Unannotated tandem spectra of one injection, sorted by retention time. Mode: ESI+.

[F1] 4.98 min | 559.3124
151.0746 59
203.1440 62
228.1219 63
245.1343 100
299.1902 69
317.2884 75
319.1537 67
334.2986 62
337.0959 63
539.3603 91

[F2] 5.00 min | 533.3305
129.0898 94
151.0722 58
201.1091 74
217.1448 60
241.1600 72
373.2226 84
387.2451 100
507.1487 66
515.3348 84
531.2855 74

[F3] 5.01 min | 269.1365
98.0339 26
161.1099 23
165.1214 19
191.1788 21
223.9109 20
228.9062 18
234.8027 17
247.1988 13
249.0965 15
269.1394 100

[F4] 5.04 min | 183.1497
97.9650 27
115.9769 19
123.0502 35
141.9582 32
156.1395 100
159.9692 25
160.0746 37
165.0908 21
165.1163 20
183.1509 53

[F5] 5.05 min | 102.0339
79.9453 5
88.0261 100
97.0259 53

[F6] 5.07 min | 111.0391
87.0111 16
88.0247 100
97.0277 55

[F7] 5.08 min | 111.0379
90.5255 50
98.0280 14
98.5129 100
99.0166 55
99.5306 53
105.0135 46
107.5177 39

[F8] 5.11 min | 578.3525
125.0988 41
178.0693 38
231.1274 45
245.1396 38
246.1465 40
355.2141 43
373.2199 100
387.2339 86
447.3041 41
543.3199 72

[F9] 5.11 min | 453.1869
153.0873 15
159.0800 15
181.0475 14
220.1519 20
287.2020 14
293.2198 15
294.1260 17
296.1444 15
451.3199 20
453.1881 100

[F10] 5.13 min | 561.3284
97.0600 58
163.0917 57
227.1246 85
335.1460 60
367.2284 57
368.1547 59
481.2666 86
548.5013 62
559.3095 99
561.3367 100

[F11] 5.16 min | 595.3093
209.0760 25
225.1204 19
251.1307 18
305.2103 21
320.2024 19
444.4290 22
592.3577 25
593.3254 40
593.5508 20
595.3081 100

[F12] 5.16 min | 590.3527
123.0845 50
141.0880 39
171.1012 57
245.1428 71
293.2030 33
386.2244 39
516.3424 33
555.3173 100
556.3185 52
573.3276 71

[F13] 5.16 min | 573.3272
99.0463 61
140.0697 61
245.1412 100
261.1093 61
293.2098 61
308.7177 59
537.3754 62
540.3334 61
555.3166 71
556.3073 64

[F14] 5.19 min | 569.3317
109.0673 9
159.1002 9
196.1028 9
245.1352 13
254.0944 10
409.2252 13
410.2164 11
566.3022 9
567.3500 10
569.3294 100

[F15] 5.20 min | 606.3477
171.1002 25
213.1122 33
227.1277 52
383.2093 35
397.2196 23
401.2155 100
402.2220 24
415.2343 58
553.2950 28
571.3120 67

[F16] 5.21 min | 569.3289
99.0469 25
143.1064 23
325.2339 24
366.0901 22
417.8652 28
534.1998 24
553.2883 28
567.3099 32
567.3510 31
569.3304 100

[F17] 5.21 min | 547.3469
97.1031 100
143.1061 60
369.2256 73
390.6809 58
493.3210 63
511.3190 98
512.3279 65
527.3619 57
529.3252 62
547.3417 80

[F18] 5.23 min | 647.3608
123.0831 70
125.0983 55
127.0716 53
191.0742 53
227.1280 100
239.1758 59
257.1326 52
367.2358 58
379.2101 53
425.2528 53

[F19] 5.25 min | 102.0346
84.9575 23
87.8959 30
88.0235 73
97.0266 100

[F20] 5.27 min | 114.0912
82.5362 17
85.4953 5
102.9902 20
114.0928 100

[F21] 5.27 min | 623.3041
99.0878 16
171.0646 18
279.2331 17
286.2124 17
297.1854 18
458.2854 16
575.3890 23
620.3979 17
621.2964 16
623.3047 100

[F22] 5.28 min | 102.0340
81.5207 45
84.9557 36
88.0228 44
99.5301 100
99.6486 11

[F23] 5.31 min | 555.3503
118.0866 91
163.1122 100
227.0514 55
370.2253 52
399.2426 52
474.7172 61
523.3756 55
526.1945 63
535.3268 52
537.3582 70

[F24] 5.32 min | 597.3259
97.1032 19
131.0897 16
155.1085 18
251.1276 16
409.2167 19
437.2100 27
501.3234 18
595.3030 23
595.3406 19
597.3270 100

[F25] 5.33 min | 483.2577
97.0993 22
184.0801 27
211.1002 31
216.1091 23
311.1535 27
311.2271 24
349.2150 26
367.2515 23
481.2655 39
483.2573 100

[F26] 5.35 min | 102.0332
88.0244 100
88.5234 18
90.5228 40
97.0737 22

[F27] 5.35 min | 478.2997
140.0720 62
182.1244 57
189.1583 63
190.9864 57
215.0699 54
229.1078 60
320.2947 65
321.1421 60
325.1982 64
338.3019 100

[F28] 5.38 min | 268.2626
109.1025 15
135.0858 19
169.0509 11
169.1202 10
238.2584 16
245.0945 19
249.1341 10
254.0989 10
266.3014 10
268.2627 100

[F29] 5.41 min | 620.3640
227.1252 53
227.1531 39
241.1491 49
397.2228 100
415.2324 94
452.7613 43
585.3254 72
586.3220 43
617.3743 49
620.3705 54

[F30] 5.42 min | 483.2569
152.1271 31
179.1001 32
201.1034 31
237.1542 37
257.1032 32
265.1445 35
366.0332 33
467.3112 33
481.2599 42
483.2524 100

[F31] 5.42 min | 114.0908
89.0741 6
96.0793 15
114.0925 100

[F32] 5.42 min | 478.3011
167.0685 61
227.1247 69
246.1434 75
323.1704 59
371.2470 70
442.3567 61
443.2563 76
444.2737 100
445.2003 63
461.3206 53

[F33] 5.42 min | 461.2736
99.0799 52
129.0446 62
199.0984 51
227.1261 100
247.1738 54
266.1651 56
314.9415 53
318.2878 58
324.1988 62
441.3204 52

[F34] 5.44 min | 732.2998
137.0622 18
157.1004 12
177.0546 100
178.0591 29
231.1827 11
307.1965 16
335.2152 12
361.2341 11
390.1430 11
730.4233 12

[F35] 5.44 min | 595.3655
125.0918 35
135.0846 37
140.0744 44
156.0780 41
157.0899 36
409.2074 33
559.3722 44
561.3420 41
593.3154 61
595.3645 100

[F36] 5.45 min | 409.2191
127.0717 23
143.1022 20
174.1019 21
207.0529 21
227.1328 25
242.0747 23
277.2271 23
291.0861 22
346.1974 19
409.2191 100

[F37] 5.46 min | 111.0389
82.0222 100
86.9665 78
86.9999 96
88.0246 81
98.8761 29
99.0125 81
100.0100 91

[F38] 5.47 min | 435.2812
157.9211 75
175.1500 63
179.1053 72
205.1577 67
331.1291 71
361.2073 65
399.3691 66
414.1955 78
417.0947 100
435.2748 63

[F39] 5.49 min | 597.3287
157.0897 37
159.1201 33
173.0855 38
200.1600 35
201.1287 33
245.1960 33
476.1946 33
595.2464 33
595.3413 73
597.3251 100

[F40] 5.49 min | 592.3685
155.0019 52
171.1009 61
189.1150 75
201.0909 57
203.1005 61
247.0620 100
403.2041 56
556.3131 64
557.3183 68
590.3658 64

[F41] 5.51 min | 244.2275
110.1036 41
143.1045 38
149.1383 50
165.1648 47
209.1463 34
225.1203 57
226.2192 49
227.2000 44
228.2630 66
244.2252 100

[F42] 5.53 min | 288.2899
96.0871 8
111.1155 8
121.0406 8
156.1451 8
240.2656 23
241.2742 9
252.2656 13
270.2793 70
271.2843 27
288.2919 100

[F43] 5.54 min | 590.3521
83.0499 62
245.1422 100
246.1435 88
259.1514 66
386.8438 62
437.2165 71
557.3299 91
558.3438 63
573.3614 90
587.2978 77

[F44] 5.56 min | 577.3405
171.1146 57
232.1056 68
311.1254 66
311.1745 62
335.1753 56
337.1027 100
347.1895 52
411.2599 51
447.2287 51
515.1760 52

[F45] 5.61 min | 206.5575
105.0312 100
106.0361 40
112.9061 25
160.9955 30
173.8949 21
179.0004 45
195.0459 38
196.0528 29
197.0142 29
204.0517 35

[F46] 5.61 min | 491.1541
105.0318 14
149.0583 21
178.9992 10
334.0966 100
335.1044 11
337.1326 8
371.0836 11
389.0929 12
475.1065 18
476.1102 7

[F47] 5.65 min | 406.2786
125.0977 35
171.0439 23
201.1503 76
202.1533 35
219.1562 23
227.1295 60
245.1371 100
246.1435 24
371.2444 78
377.1500 32

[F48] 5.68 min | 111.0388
81.5208 23
88.0210 24
90.5267 21
96.0093 40
96.5125 27
98.5129 100
99.5341 26
99.8075 5
108.5199 24

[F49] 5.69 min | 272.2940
96.0949 14
99.0818 13
110.9982 13
121.1106 20
183.1883 15
236.2122 13
240.0529 17
245.0717 17
270.3132 26
272.2942 100

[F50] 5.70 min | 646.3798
175.1106 54
271.7203 54
283.1433 60
293.2029 100
379.2568 56
421.6818 58
430.6692 62
442.2498 63
513.2734 61
609.3929 71

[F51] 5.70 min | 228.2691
80.9473 22
90.9773 25
137.0952 25
149.0606 24
150.0135 28
151.0990 29
173.1406 23
209.0515 24
209.1521 18
228.2687 100

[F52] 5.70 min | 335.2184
143.0332 80
150.0721 63
151.0697 57
166.0602 62
193.1132 72
221.0968 77
224.0716 59
233.2244 64
242.1488 64
315.6827 100

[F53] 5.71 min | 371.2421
95.0900 12
126.1188 13
143.0783 12
171.0999 16
268.2643 16
300.1365 12
345.0221 11
355.1727 11
357.1874 12
371.2444 100

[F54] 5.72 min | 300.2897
212.2396 33
219.0177 28
235.1958 27
259.1193 32
267.1877 28
275.1060 28
282.2816 100
283.2877 40
287.1379 30
300.2874 73

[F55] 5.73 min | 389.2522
97.1067 19
109.1046 20
127.1127 31
171.0999 29
201.1533 49
227.1301 45
245.1377 54
273.0885 19
371.2424 100
372.2487 28

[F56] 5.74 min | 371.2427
125.0978 21
137.0930 13
171.1004 22
172.0881 13
205.1210 13
215.8900 13
227.1276 18
359.1780 14
369.2598 21
371.2446 100

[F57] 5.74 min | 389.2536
125.0947 64
127.1076 38
144.0646 43
149.0279 41
201.1499 42
227.1283 55
250.1897 39
263.2350 50
265.1252 37
371.2458 100

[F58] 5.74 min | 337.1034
86.1086 23
173.0622 26
217.1010 20
228.0980 22
255.1095 22
257.1393 23
266.9345 18
300.2366 19
335.3028 18
337.1070 100

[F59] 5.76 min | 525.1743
147.1133 18
150.0624 16
175.1029 20
227.0814 18
331.1224 16
333.1912 16
491.2529 15
512.7831 17
523.3341 18
525.1760 100

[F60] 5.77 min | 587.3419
97.1051 55
125.0896 52
161.1302 49
227.1287 79
399.2463 100
415.2229 88
438.2857 59
448.2216 57
569.3295 58
585.3797 68

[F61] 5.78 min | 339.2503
141.0879 15
197.1146 15
229.1048 16
242.0128 15
247.1425 11
293.2166 13
295.1874 12
337.1113 26
337.2306 15
339.2534 100

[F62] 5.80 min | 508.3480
105.0706 49
133.0934 65
139.1067 53
192.9310 54
227.1253 79
296.9970 53
399.2384 100
403.1326 48
441.1869 58
454.3532 55

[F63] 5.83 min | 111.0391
87.0037 62
88.0247 94
97.0306 68
99.0160 100

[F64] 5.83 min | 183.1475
95.0881 39
125.9894 55
131.9811 74
155.0663 41
156.1358 89
156.1592 43
157.1403 100
159.9668 51
161.9690 47
179.0043 36

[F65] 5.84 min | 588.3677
113.0983 48
163.1120 46
169.1227 42
189.0982 46
191.1224 44
227.1259 100
395.2149 42
406.2558 43
488.3355 40
551.3410 57

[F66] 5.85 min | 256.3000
85.1042 2
99.0799 2
127.0386 4
128.0416 2
175.0606 2
213.1384 2
233.1576 2
237.2228 2
240.2651 3
256.3001 100

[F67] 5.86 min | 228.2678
85.1005 15
90.9735 12
123.0479 15
127.1120 10
141.0926 16
149.0655 10
158.9597 16
211.0943 10
212.1296 10
228.2684 100

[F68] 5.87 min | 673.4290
137.0975 74
187.1840 99
211.0972 100
215.1427 81
359.1815 76
385.2540 82
461.2308 94
466.3683 88
556.2712 82
595.3147 95

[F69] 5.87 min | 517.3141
137.1371 59
185.0604 61
233.0787 59
258.2720 55
270.0582 59
444.2653 58
453.9633 60
482.6850 53
515.3811 54
517.3143 100

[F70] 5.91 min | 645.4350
87.0463 83
109.1018 73
122.9883 69
141.0713 72
215.1835 71
343.2041 63
528.2389 63
607.3406 100
609.4104 75
626.4434 65

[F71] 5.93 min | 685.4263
119.1540 17
123.0788 21
133.0658 18
189.1118 17
355.2214 18
395.1259 17
465.2999 19
635.6521 20
665.3415 22
685.4180 100

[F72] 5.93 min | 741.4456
99.0838 48
123.0545 54
137.0952 51
140.0743 56
177.1262 47
201.1231 49
290.9910 49
535.3447 47
739.4151 100
739.4363 72

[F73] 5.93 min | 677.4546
182.0868 67
185.1307 67
311.2059 68
313.1834 67
332.2372 69
351.1190 87
363.2506 100
603.3154 72
667.3839 72
675.4768 91

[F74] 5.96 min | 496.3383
91.0436 59
141.1255 62
184.0745 100
185.0746 58
213.1266 57
294.1531 73
310.1300 75
460.3301 65
481.3206 57
496.3318 94

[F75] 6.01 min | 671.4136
106.0756 85
175.8139 91
195.1131 94
259.1388 83
291.1338 99
370.2827 99
480.8311 89
652.4830 84
653.4231 100
669.4132 98

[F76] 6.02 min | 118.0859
118.0412 14
118.0852 100

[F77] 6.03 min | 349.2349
82.9467 13
97.0992 13
152.1516 12
231.7664 11
235.2141 13
237.2246 12
277.2237 12
316.1209 26
338.1625 12
349.2328 100

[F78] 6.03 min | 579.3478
187.1078 47
276.1523 50
292.1860 49
369.6629 60
373.2338 55
415.2930 50
542.3451 47
577.3348 55
577.3659 49
579.3492 100

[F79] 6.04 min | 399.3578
84.0930 19
193.1352 23
221.1440 20
267.0934 19
270.2868 26
272.0939 26
296.2946 100
297.2973 50
361.2792 22
399.3538 57

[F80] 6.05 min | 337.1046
133.0663 52
194.1117 35
211.1347 44
247.0799 34
283.2001 55
290.1167 55
303.2198 36
334.1385 38
335.1145 34
337.1064 100

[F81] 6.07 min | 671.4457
151.1120 20
181.1224 15
249.1843 14
274.1572 14
279.1567 14
404.2748 13
460.3390 15
489.2277 15
553.6252 16
671.4458 100

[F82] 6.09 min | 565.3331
125.0962 48
227.1307 57
269.1117 56
319.2255 60
351.1382 50
353.2348 48
400.1605 52
444.7810 52
522.1754 49
563.3582 100

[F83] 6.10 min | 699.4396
121.0647 27
122.1081 25
135.1146 29
285.1708 26
329.7635 25
400.3076 32
480.2424 28
628.9889 27
697.4258 61
699.4374 100

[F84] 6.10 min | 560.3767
133.0682 89
177.1289 76
215.0262 95
227.1284 100
228.1250 74
269.2259 86
281.2099 97
293.2370 75
335.2007 76
397.2350 93

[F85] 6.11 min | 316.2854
88.0777 32
106.0880 34
125.0985 12
149.0614 19
154.0902 12
255.2258 12
298.3124 28
299.2421 12
299.3149 19
316.2827 100

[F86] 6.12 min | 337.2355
89.0630 63
99.0464 85
136.1195 67
206.1245 73
235.1291 85
237.0871 68
276.8236 100
291.1067 79
314.1732 72
319.2073 74

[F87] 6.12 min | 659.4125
123.1164 65
171.1064 71
175.1503 66
201.0896 71
213.0864 67
226.1149 73
257.1904 68
440.2191 72
483.3059 71
624.4258 100

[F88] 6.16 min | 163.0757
105.0357 57
125.9895 19
126.9687 30
139.1138 18
163.0777 100

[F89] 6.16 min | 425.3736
322.3121 100
323.3144 21
425.3724 17

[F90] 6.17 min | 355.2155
89.0573 18
107.0694 100
118.9329 17
153.0899 17
185.0822 21
199.8202 21
275.2596 23
296.2986 28
299.1526 17
327.1589 18

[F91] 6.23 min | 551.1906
101.0606 15
105.0317 29
149.0610 100
150.0651 16
193.0865 45
341.0986 13
415.1026 13
484.3068 13
512.8097 14
549.3314 32

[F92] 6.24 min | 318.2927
161.1377 25
163.1146 25
225.1889 23
239.2364 27
255.0808 24
263.2574 24
282.3128 100
286.1721 27
298.1801 25
318.2926 95

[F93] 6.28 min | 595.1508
99.0483 18
149.0251 26
193.0460 34
216.1237 16
244.1702 16
263.1694 17
295.1807 19
319.1929 17
577.1332 100
578.1404 36

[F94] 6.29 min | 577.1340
123.0811 43
125.0976 38
135.0823 43
141.0974 51
159.0124 38
208.1357 48
293.2405 46
365.1325 100
561.3987 46
577.1359 71

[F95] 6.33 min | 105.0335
84.0221 34
105.0313 100

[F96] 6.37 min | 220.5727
105.0353 100
182.1380 38
203.8418 5
209.0794 53
209.1926 11
211.1148 17

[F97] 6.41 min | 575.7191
87.0464 100
97.0718 52
112.0858 54
166.0936 53
218.0774 60
243.1523 59
425.2041 55
451.7722 55
555.6902 53
573.3803 54

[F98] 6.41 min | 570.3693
85.0658 66
173.1250 64
195.1460 76
233.0661 97
256.1647 72
276.0764 66
489.3180 100
537.3293 68
566.9988 69
567.3620 91

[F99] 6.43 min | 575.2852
149.1019 16
191.1514 15
227.1295 26
247.2207 15
375.7499 19
408.2780 22
455.3343 17
528.6689 15
572.3986 16
575.2822 100

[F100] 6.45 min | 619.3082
121.0670 7
137.1349 6
155.1033 6
177.1161 7
247.1801 6
499.3586 10
549.3401 6
555.3390 6
617.4113 8
619.3101 100

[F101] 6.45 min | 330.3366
95.0862 23
149.0602 57
171.1376 24
265.1123 28
282.3145 26
288.9230 20
294.3104 21
312.3276 40
313.1398 20
330.3337 100

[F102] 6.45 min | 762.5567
93.0732 43
99.0839 56
137.0953 45
227.1277 97
284.3299 68
394.2731 42
474.2884 43
483.3616 57
593.3814 48
762.5541 100

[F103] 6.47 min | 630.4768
89.0595 67
97.1051 25
133.0851 61
290.1304 26
291.2320 25
293.1723 26
327.2090 30
425.1467 24
613.4563 85
630.4789 100

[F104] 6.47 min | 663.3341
177.1144 7
219.1797 8
243.1461 7
251.0803 6
453.3284 6
543.3941 20
562.4108 8
625.4391 8
659.9244 7
663.3346 100

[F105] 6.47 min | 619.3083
102.0704 16
221.1412 18
285.1272 16
301.2570 16
459.0732 16
499.3623 29
539.4177 22
617.3798 20
617.3888 20
619.3064 100

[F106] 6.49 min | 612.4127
121.0691 33
133.0851 33
137.0999 33
155.1010 30
173.1301 44
247.2064 36
284.3313 39
291.2320 32
603.8940 63
612.4126 100

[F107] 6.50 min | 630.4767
89.0610 48
99.0838 44
109.0984 41
187.0725 42
197.1313 41
309.2871 44
387.2231 45
426.2047 48
459.3116 42
630.4851 100

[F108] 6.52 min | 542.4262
103.0750 35
133.0887 44
181.1278 36
267.1260 43
327.2232 47
515.3112 39
525.4007 76
533.7820 42
539.4370 36
542.4217 100

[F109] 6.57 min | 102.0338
81.5172 54
84.9595 90
88.0229 24
90.5229 48
97.0281 60
99.5328 100
99.7142 15

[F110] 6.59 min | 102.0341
79.0192 100
88.0079 32
88.0246 50
88.1049 15
89.0179 38
89.9393 30
91.0285 37
97.0150 8
97.0306 47

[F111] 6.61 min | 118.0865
99.0008 14
99.0147 10
116.5342 20
118.0881 100

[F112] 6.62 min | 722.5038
89.0629 46
121.0648 43
165.0704 40
227.1383 46
228.1431 44
241.1447 42
335.2137 57
397.1797 41
706.4688 40
722.5009 100

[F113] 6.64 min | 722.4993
184.0757 73
189.1065 70
193.1216 69
278.1912 87
322.2832 65
325.1912 66
331.1730 71
491.3145 67
550.8040 67
719.4272 100

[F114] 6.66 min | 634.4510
145.0948 36
153.0923 36
231.1375 38
266.1523 39
291.0014 37
291.2267 40
319.2242 46
454.3492 54
591.3444 37
634.4496 100

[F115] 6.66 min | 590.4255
133.0872 64
147.0819 28
165.0869 56
247.2011 49
291.2438 31
301.2502 45
383.0256 38
573.4008 55
574.4049 29
590.4305 100

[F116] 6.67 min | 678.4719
133.0841 71
205.1266 75
235.1489 79
280.2241 74
311.1430 73
354.7235 74
449.2911 73
453.3303 100
557.3834 75
678.4656 98

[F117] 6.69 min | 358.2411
87.0835 73
91.0570 65
101.0267 63
117.0585 85
149.8725 100
159.0175 67
163.0753 67
171.0674 69
285.0871 69
341.2109 80

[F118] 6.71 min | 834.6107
177.1141 46
184.0694 41
213.1095 34
245.0750 33
266.1134 33
421.2331 37
577.4274 37
708.4047 34
831.4915 38
834.6147 100

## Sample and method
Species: Homo sapiens
Mass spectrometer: maXis
Study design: Skin swabs from a single volunteer were collected at psoriasis lesions and at nearby healthy skin to compare skin metabolites. The design is a pilot observational comparison of lesional versus healthy skin, with blanks and empty swabs.
Sample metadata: material: skin swab; clinical group: healthy; extract: ethanol-water (1:1); method: C18 reverse phase, ESI positive, maXis
Data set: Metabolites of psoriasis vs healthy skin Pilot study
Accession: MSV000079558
